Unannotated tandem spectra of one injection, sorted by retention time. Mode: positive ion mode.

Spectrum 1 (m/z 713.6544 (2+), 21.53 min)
(414.3725, 1000)
(105.0698, 708)
(384.3258, 462)
(431.3997, 170)
(386.3413, 159)
(117.0698, 154)
(401.3531, 153)
(131.0855, 102)
(122.0964, 90)
(355.2978, 83)
(412.3545, 64)
(145.1009, 59)
(698.7648, 44)
(497.0853, 44)
(240.5086, 41)
(652.5471, 41)
(215.1805, 41)
(387.3480, 40)
(313.0386, 40)
(460.3153, 39)
(121.1013, 36)
(69.4563, 36)
(321.2051, 34)
(79.1037, 31)
(55.0664, 26)

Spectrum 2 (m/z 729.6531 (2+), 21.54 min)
(384.3252, 1000)
(412.3572, 550)
(105.0698, 497)
(401.3526, 464)
(386.3412, 450)
(131.0854, 289)
(385.3288, 258)
(429.3839, 241)
(117.0699, 225)
(402.3544, 158)
(355.2980, 146)
(145.1010, 112)
(403.3676, 107)
(122.0964, 98)
(383.3298, 77)
(387.3453, 74)
(215.1790, 69)
(201.1630, 53)
(693.6395, 51)
(581.1819, 49)
(95.0859, 48)
(367.3010, 47)
(271.2041, 46)
(354.9326, 44)
(171.1169, 40)
(149.5091, 38)
(125.0776, 36)
(179.7981, 36)
(85.1386, 34)
(65.8708, 31)
(60.3297, 29)

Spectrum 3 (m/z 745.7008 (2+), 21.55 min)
(384.3262, 1000)
(401.3529, 639)
(387.3445, 553)
(105.0699, 441)
(385.3300, 383)
(386.3404, 337)
(402.3572, 241)
(665.5914, 156)
(60.0809, 150)
(117.0697, 137)
(404.3696, 137)
(355.2998, 134)
(131.0858, 132)
(403.3655, 118)
(59.0604, 73)
(668.6169, 70)
(122.0962, 59)
(356.3028, 54)
(602.5003, 48)
(201.1647, 44)
(91.9982, 41)
(200.7031, 41)
(62.7856, 41)
(115.0416, 40)
(85.1329, 40)
(166.6204, 40)
(103.1499, 40)
(74.5193, 36)

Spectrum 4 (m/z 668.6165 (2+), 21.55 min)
(105.0699, 1000)
(387.3438, 915)
(386.3418, 657)
(385.3289, 405)
(100.1120, 347)
(106.0734, 282)
(384.4005, 247)
(385.4061, 239)
(122.0965, 215)
(384.3241, 207)
(383.3916, 150)
(131.0854, 149)
(173.1344, 132)
(117.0700, 122)
(101.1152, 112)
(209.0700, 110)
(302.8076, 108)
(124.2172, 105)
(102.1314, 105)
(91.1218, 98)
(99.7625, 97)
(116.2960, 93)
(50.6074, 93)
(69.5328, 92)
(81.0189, 88)
(77.3604, 87)

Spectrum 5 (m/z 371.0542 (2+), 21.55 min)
(195.0359, 1000)
(116.9678, 432)
(129.0544, 184)
(111.0438, 105)
(101.0598, 90)
(268.9499, 90)
(147.0652, 69)
(310.9962, 69)
(71.0854, 65)
(329.0056, 46)
(91.0573, 44)
(285.0082, 43)
(57.0699, 31)
(159.0152, 30)
(184.8559, 27)
(118.9835, 22)

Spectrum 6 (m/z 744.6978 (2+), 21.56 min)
(386.3414, 1000)
(384.3263, 811)
(105.0699, 611)
(401.3521, 378)
(403.3684, 208)
(60.0810, 154)
(131.0855, 135)
(355.3008, 108)
(59.0605, 98)
(117.0699, 94)
(122.0961, 79)
(667.6096, 73)
(400.3566, 68)
(399.3349, 52)
(145.1008, 41)
(663.5812, 39)
(382.3138, 37)
(367.3004, 35)
(81.0699, 32)
(387.3434, 30)
(60.0557, 29)
(760.9963, 28)
(173.1330, 28)
(148.5703, 24)
(148.3902, 23)
(103.1581, 22)
(97.0278, 22)
(113.6589, 22)
(152.3959, 21)
(91.9984, 21)
(95.0858, 20)
(83.0852, 20)

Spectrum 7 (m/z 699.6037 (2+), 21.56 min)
(384.3252, 1000)
(105.0699, 960)
(401.3523, 469)
(382.3080, 424)
(399.3362, 400)
(131.0856, 295)
(400.3584, 245)
(122.0965, 233)
(117.0697, 184)
(417.3463, 181)
(105.0008, 140)
(663.5792, 139)
(145.1015, 124)
(113.3370, 119)
(143.0853, 112)
(257.3950, 99)
(422.4632, 96)
(278.0241, 95)
(210.7000, 92)
(125.2974, 92)
(81.0697, 90)
(215.3960, 82)
(57.0701, 78)
(52.6576, 78)
(99.2193, 76)
(107.3306, 74)

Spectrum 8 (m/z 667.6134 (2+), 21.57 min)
(386.3416, 1000)
(105.0699, 842)
(100.1120, 600)
(649.6514, 573)
(384.3268, 450)
(383.3930, 406)
(384.4023, 389)
(382.3867, 371)
(385.4066, 232)
(381.3849, 232)
(131.0855, 166)
(266.2754, 150)
(101.1154, 150)
(117.0697, 130)
(117.1386, 117)
(355.2982, 112)
(366.3639, 102)
(365.3598, 87)
(367.3759, 82)
(401.3543, 67)
(83.0856, 64)
(122.0961, 63)
(267.2781, 52)
(95.0854, 51)
(631.6107, 50)
(71.0853, 47)
(145.1016, 45)
(59.0494, 45)
(272.7151, 42)
(300.1867, 41)
(118.1416, 40)
(143.0853, 39)
(190.2520, 39)
(364.3593, 39)
(275.7407, 36)
(67.0831, 33)

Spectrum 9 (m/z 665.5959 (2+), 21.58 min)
(100.1120, 1000)
(381.3834, 944)
(383.3990, 942)
(647.6442, 604)
(366.3727, 233)
(364.3569, 229)
(117.1385, 193)
(83.0855, 54)
(384.3235, 38)
(55.0545, 30)
(95.0852, 27)
(265.2728, 24)

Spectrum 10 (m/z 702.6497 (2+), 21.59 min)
(385.3290, 1000)
(384.3257, 875)
(402.3559, 444)
(105.0699, 390)
(401.3521, 358)
(131.0856, 261)
(358.3100, 218)
(117.0698, 198)
(355.2995, 144)
(356.3020, 130)
(145.1012, 109)
(666.6027, 90)
(375.3367, 69)
(106.0735, 68)
(122.0966, 65)
(132.0888, 58)
(118.0731, 47)
(143.0852, 42)
(159.1170, 42)
(81.0698, 41)
(368.3024, 40)
(173.1329, 38)
(201.1645, 34)
(146.1044, 33)
(215.1790, 32)
(401.3018, 30)
(97.1011, 29)
(639.5807, 28)
(160.1190, 26)
(195.1176, 24)
(187.1480, 23)
(95.0858, 22)
(367.2994, 22)

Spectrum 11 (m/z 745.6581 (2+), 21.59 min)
(384.3257, 1000)
(401.3525, 609)
(387.3449, 558)
(105.0699, 522)
(386.3413, 451)
(385.3288, 398)
(665.5991, 192)
(402.3573, 184)
(131.0855, 174)
(404.3718, 118)
(60.0808, 115)
(355.2982, 110)
(117.0699, 101)
(122.0962, 77)
(668.6099, 68)
(106.0732, 63)
(403.3688, 60)
(187.1481, 59)
(59.0606, 50)
(367.3065, 47)
(465.5948, 45)
(339.2100, 45)
(145.1007, 42)
(83.0853, 39)
(270.9874, 39)
(54.0476, 38)
(91.9974, 36)
(57.0700, 34)
(78.1631, 33)
(77.3074, 32)
(77.3453, 32)

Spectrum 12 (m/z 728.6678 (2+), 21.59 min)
(384.3251, 1000)
(401.3517, 405)
(105.0698, 343)
(386.3414, 333)
(131.0853, 183)
(355.2989, 128)
(117.0696, 128)
(665.5978, 90)
(91.9988, 66)
(382.3848, 60)
(122.0963, 58)
(145.1008, 55)
(403.3652, 52)
(355.3408, 51)
(384.2762, 51)
(105.0761, 44)
(83.0851, 41)
(443.0956, 40)
(259.3360, 40)
(127.9056, 40)
(125.5189, 39)
(138.1355, 39)
(62.6924, 32)

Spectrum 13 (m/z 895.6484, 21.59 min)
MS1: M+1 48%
(195.0359, 1000)
(116.9680, 452)
(384.3233, 51)
(782.2793, 47)
(134.9785, 47)
(401.3547, 45)
(482.9230, 43)

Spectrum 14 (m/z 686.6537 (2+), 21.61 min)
(387.3444, 1000)
(105.0698, 976)
(386.3412, 942)
(385.3288, 522)
(384.3256, 355)
(106.0731, 184)
(131.0854, 161)
(404.3713, 158)
(402.3553, 152)
(117.0696, 136)
(403.3683, 127)
(122.0963, 124)
(401.3518, 115)
(356.3041, 70)
(355.2997, 64)
(132.0885, 57)
(145.1010, 57)
(358.3103, 55)
(668.6106, 43)
(118.0729, 30)
(95.0854, 29)
(367.2994, 28)
(173.1318, 28)
(81.0698, 28)
(120.0807, 27)
(187.1480, 26)
(368.3015, 24)
(385.2782, 22)
(201.1635, 22)
(69.0698, 21)
(97.1010, 20)
(202.1675, 20)
(123.0996, 20)
(294.2789, 20)

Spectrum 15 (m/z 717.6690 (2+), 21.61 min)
(105.0698, 1000)
(384.3254, 802)
(401.3515, 409)
(387.3439, 360)
(386.3420, 312)
(385.3296, 286)
(372.3236, 269)
(131.0851, 239)
(382.3105, 214)
(122.0963, 192)
(417.3479, 189)
(399.3365, 187)
(117.0696, 179)
(402.3552, 160)
(355.2990, 119)
(404.3695, 106)
(400.3177, 99)
(106.0732, 89)
(145.1012, 87)
(359.3130, 82)
(663.5832, 76)
(681.5899, 75)
(143.0853, 71)
(388.3510, 63)
(403.3673, 57)
(367.2992, 56)
(91.0540, 50)
(157.1005, 48)
(356.3034, 47)
(358.3105, 45)
(365.2787, 44)
(95.0856, 43)
(171.1154, 42)
(258.1861, 42)
(135.1172, 42)
(623.8895, 41)

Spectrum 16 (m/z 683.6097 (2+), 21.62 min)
(647.6351, 1000)
(384.3257, 925)
(382.3870, 786)
(100.1120, 611)
(383.3901, 580)
(381.3839, 396)
(401.3521, 295)
(105.0699, 253)
(365.3596, 207)
(131.0854, 193)
(101.1153, 175)
(117.0698, 146)
(117.1385, 131)
(366.3630, 121)
(355.2993, 108)
(145.1003, 81)
(364.3556, 72)
(367.2976, 54)
(386.3404, 44)
(122.0960, 35)
(173.1330, 34)
(201.1640, 32)
(95.0855, 31)
(91.9982, 30)
(83.0856, 30)
(215.1798, 29)
(143.0856, 27)
(118.1421, 25)
(645.6208, 24)
(187.1484, 23)
(101.1093, 23)
(109.1010, 23)
(69.0698, 21)
(159.1165, 20)

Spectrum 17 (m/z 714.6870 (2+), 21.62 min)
(386.3412, 1000)
(105.0698, 473)
(403.3678, 168)
(415.3760, 89)
(414.3725, 86)
(384.3263, 66)
(122.0963, 53)
(385.3287, 24)
(106.0733, 23)
(117.0695, 23)
(358.3100, 20)

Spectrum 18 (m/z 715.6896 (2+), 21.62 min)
(387.3442, 1000)
(386.3407, 906)
(105.0698, 735)
(384.3251, 154)
(106.0732, 146)
(403.3658, 137)
(404.3687, 131)
(415.3771, 90)
(122.0961, 90)
(59.0607, 66)
(137.1328, 47)
(385.3285, 46)
(416.3754, 44)
(95.0853, 44)
(204.5291, 41)
(131.0853, 40)
(555.8615, 39)
(414.3744, 36)
(214.8546, 36)
(344.2883, 35)
(197.3533, 35)
(194.3172, 34)
(103.2486, 33)
(129.0294, 33)
(204.2583, 32)
(144.1712, 32)
(97.1917, 31)
(137.1217, 31)
(122.4507, 31)
(59.0493, 31)
(53.2786, 30)
(67.2646, 28)

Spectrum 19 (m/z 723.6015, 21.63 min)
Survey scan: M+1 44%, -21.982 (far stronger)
(723.6002, 1000)
(59.0604, 27)
(677.1180, 25)
(499.6726, 22)
(425.9911, 21)
(485.5296, 19)
(356.1632, 17)
(91.9908, 16)

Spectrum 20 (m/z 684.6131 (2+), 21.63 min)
(385.3285, 1000)
(384.3236, 716)
(105.0699, 582)
(648.6407, 580)
(382.3873, 533)
(383.3902, 453)
(100.1118, 387)
(131.0854, 351)
(401.3520, 313)
(117.0699, 209)
(386.3407, 197)
(384.3929, 191)
(402.3548, 188)
(356.3018, 128)
(366.3607, 127)
(91.9981, 123)
(101.1153, 113)
(355.2952, 110)
(381.3821, 107)
(145.1009, 102)
(95.0859, 97)
(365.3647, 96)
(646.6346, 95)
(706.0588, 76)
(426.4901, 76)
(118.0728, 75)
(118.0501, 74)
(161.6628, 72)
(430.8892, 71)
(233.2945, 70)
(157.8742, 69)
(133.4167, 67)
(133.7963, 67)
(183.8648, 65)
(144.8797, 63)
(214.2462, 62)

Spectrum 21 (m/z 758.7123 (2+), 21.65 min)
(414.3726, 1000)
(74.0963, 847)
(384.3256, 820)
(105.0697, 414)
(401.3531, 409)
(431.4002, 230)
(386.3408, 217)
(131.0856, 161)
(695.6341, 115)
(117.0699, 109)
(412.3555, 81)
(355.2988, 73)
(403.3676, 68)
(122.0966, 68)
(563.8776, 58)
(173.1333, 53)
(68.0239, 51)
(331.3347, 51)
(776.5872, 50)
(90.3449, 50)
(126.2862, 50)
(121.1879, 49)
(122.4842, 47)
(98.4960, 47)
(215.0218, 45)
(196.6037, 45)
(333.6641, 43)
(179.2910, 43)
(78.1209, 41)
(64.9604, 38)

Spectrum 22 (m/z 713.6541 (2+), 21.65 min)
(414.3723, 1000)
(105.0698, 707)
(384.3254, 554)
(386.3405, 254)
(401.3540, 216)
(431.3988, 167)
(131.0855, 141)
(122.0962, 114)
(355.2981, 102)
(117.0696, 99)
(412.3566, 94)
(387.3452, 86)
(145.1009, 51)
(109.1014, 47)
(496.2218, 42)
(228.9817, 41)
(72.5174, 40)
(157.1016, 39)
(71.0853, 39)
(215.1085, 39)
(215.1807, 38)
(81.0703, 36)
(174.2285, 36)
(84.8707, 36)
(73.7033, 35)
(65.8375, 34)
(97.1491, 32)
(88.5351, 31)
(78.3212, 31)
(67.4408, 30)
(67.2446, 28)
(50.3903, 27)

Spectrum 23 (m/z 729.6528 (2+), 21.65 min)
(384.3260, 1000)
(105.0698, 752)
(412.3570, 683)
(401.3516, 515)
(131.0855, 371)
(386.3411, 362)
(385.3279, 340)
(117.0699, 296)
(429.3851, 274)
(387.3448, 169)
(402.3552, 158)
(122.0966, 147)
(355.2985, 133)
(145.1013, 126)
(383.3289, 104)
(187.1478, 86)
(693.6296, 81)
(403.3697, 77)
(367.2998, 75)
(95.0858, 67)
(143.0857, 65)
(171.1166, 52)
(210.0488, 52)
(195.1169, 50)
(201.1630, 49)
(88.7778, 46)
(81.5549, 46)
(156.2455, 43)
(118.0732, 43)
(306.2834, 42)
(91.0543, 41)
(89.5607, 41)
(81.0693, 41)
(210.0275, 41)
(60.3325, 40)
(103.1658, 39)

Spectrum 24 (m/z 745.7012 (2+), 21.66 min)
(384.3253, 1000)
(387.3444, 693)
(401.3537, 638)
(386.3412, 489)
(105.0697, 480)
(385.3294, 449)
(402.3549, 205)
(665.5923, 202)
(131.0855, 177)
(355.2995, 163)
(117.0696, 139)
(60.0809, 118)
(404.3697, 115)
(122.0960, 104)
(403.3675, 82)
(145.1018, 77)
(106.0730, 70)
(668.6162, 69)
(367.2984, 68)
(384.2760, 58)
(81.0696, 53)
(201.1645, 52)
(401.3099, 51)
(155.4883, 51)
(355.2569, 51)
(59.0604, 50)
(187.1471, 48)
(59.0493, 46)
(581.2474, 46)
(250.4947, 45)
(134.6635, 44)
(90.4874, 41)
(109.1014, 41)
(173.1329, 40)
(105.8339, 38)
(121.2491, 38)

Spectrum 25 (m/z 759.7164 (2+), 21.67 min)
(59.0605, 1000)
(74.0964, 580)
(415.3766, 373)
(105.0697, 293)
(385.3281, 274)
(384.3258, 268)
(414.3723, 251)
(402.3566, 131)
(387.3433, 117)
(401.3504, 92)
(432.4002, 89)
(559.4244, 74)
(328.0095, 72)
(215.2578, 72)
(117.0696, 69)
(272.5117, 67)
(130.6299, 65)
(209.1286, 64)
(91.6558, 64)
(68.1079, 57)
(114.5032, 56)
(57.3698, 52)
(59.5464, 50)
(66.8739, 50)
(57.8262, 49)
(56.2069, 46)

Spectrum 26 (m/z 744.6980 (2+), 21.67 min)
(386.3412, 1000)
(384.3256, 771)
(105.0697, 441)
(401.3522, 365)
(403.3677, 243)
(667.6146, 119)
(355.2985, 111)
(122.0963, 108)
(131.0854, 108)
(60.0809, 98)
(117.0698, 83)
(59.0604, 69)
(399.3357, 66)
(417.3466, 58)
(400.3575, 53)
(382.3100, 47)
(367.2993, 40)
(663.5729, 39)
(145.1005, 34)
(95.0854, 32)
(384.2759, 30)
(400.3139, 29)
(143.0854, 28)
(109.1007, 27)
(201.1627, 24)
(185.1313, 23)
(681.6086, 22)
(244.1673, 22)
(355.7034, 22)
(679.4971, 22)
(71.0853, 21)
(124.9868, 21)
(104.6750, 20)
(181.1296, 20)

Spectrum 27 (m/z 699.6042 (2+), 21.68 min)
(384.3260, 1000)
(105.0698, 790)
(401.3523, 382)
(382.3101, 349)
(131.0856, 267)
(399.3361, 253)
(400.3574, 250)
(117.0698, 194)
(417.3461, 167)
(355.2987, 164)
(91.9982, 163)
(122.0966, 130)
(400.3136, 125)
(145.1013, 111)
(143.0861, 100)
(140.7729, 71)
(57.0700, 67)
(637.4277, 66)
(169.1013, 65)
(113.0957, 63)
(98.8938, 63)
(120.0807, 62)
(99.4972, 61)
(171.0245, 60)
(288.4985, 58)
(196.1933, 58)
(80.9883, 56)
(81.0698, 56)
(87.6858, 56)
(152.1406, 55)
(53.8700, 53)
(59.0603, 52)
(83.0861, 51)
(124.4541, 50)
(58.2120, 47)

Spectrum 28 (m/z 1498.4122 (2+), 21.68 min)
(299.0613, 1000)
(239.0943, 939)
(359.0274, 723)
(225.0428, 690)
(355.0699, 457)
(167.0555, 399)
(285.0093, 320)
(221.0843, 166)
(344.9749, 162)
(429.0869, 158)
(415.0341, 154)
(418.9950, 133)
(1088.4003, 108)
(295.1028, 106)
(283.0302, 89)
(1175.3202, 89)
(1217.3771, 76)
(149.0448, 75)
(486.3857, 75)
(738.2234, 70)
(680.8751, 69)
(630.8896, 67)
(400.9891, 66)
(240.0690, 63)
(344.5374, 60)
(286.0954, 59)
(265.0201, 54)
(107.7248, 54)

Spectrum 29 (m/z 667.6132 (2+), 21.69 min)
(105.0698, 1000)
(386.3410, 918)
(100.1119, 597)
(384.3254, 508)
(383.3919, 409)
(649.6493, 407)
(384.4012, 403)
(382.3868, 389)
(385.4035, 242)
(131.0853, 194)
(117.1388, 178)
(101.1154, 164)
(381.3815, 163)
(117.0699, 134)
(367.3742, 114)
(365.3609, 113)
(145.1011, 96)
(122.0964, 94)
(401.3545, 83)
(83.0856, 79)
(355.2995, 67)
(368.3784, 66)
(403.3655, 62)
(364.3580, 57)
(366.3675, 57)
(95.0849, 48)
(81.0698, 43)
(118.1419, 42)
(278.9252, 40)
(495.5335, 40)
(185.0855, 39)
(173.1335, 38)
(303.8130, 34)
(465.1510, 33)
(303.5921, 33)
(61.2058, 32)

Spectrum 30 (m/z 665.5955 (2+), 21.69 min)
(383.3989, 1000)
(381.3834, 985)
(100.1120, 984)
(647.6439, 647)
(364.3566, 250)
(366.3727, 239)
(117.1385, 204)
(83.0855, 47)
(384.3258, 43)

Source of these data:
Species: Homo sapiens
Instrument: Thermo Q Exactive Orbitrap
Time: 24 hours
Method: reversed phase C30, positive mode
Genotype: wild type
Strain: A549
Material: lung cancer cells
Treatment: 13C3 serine tracer
Title: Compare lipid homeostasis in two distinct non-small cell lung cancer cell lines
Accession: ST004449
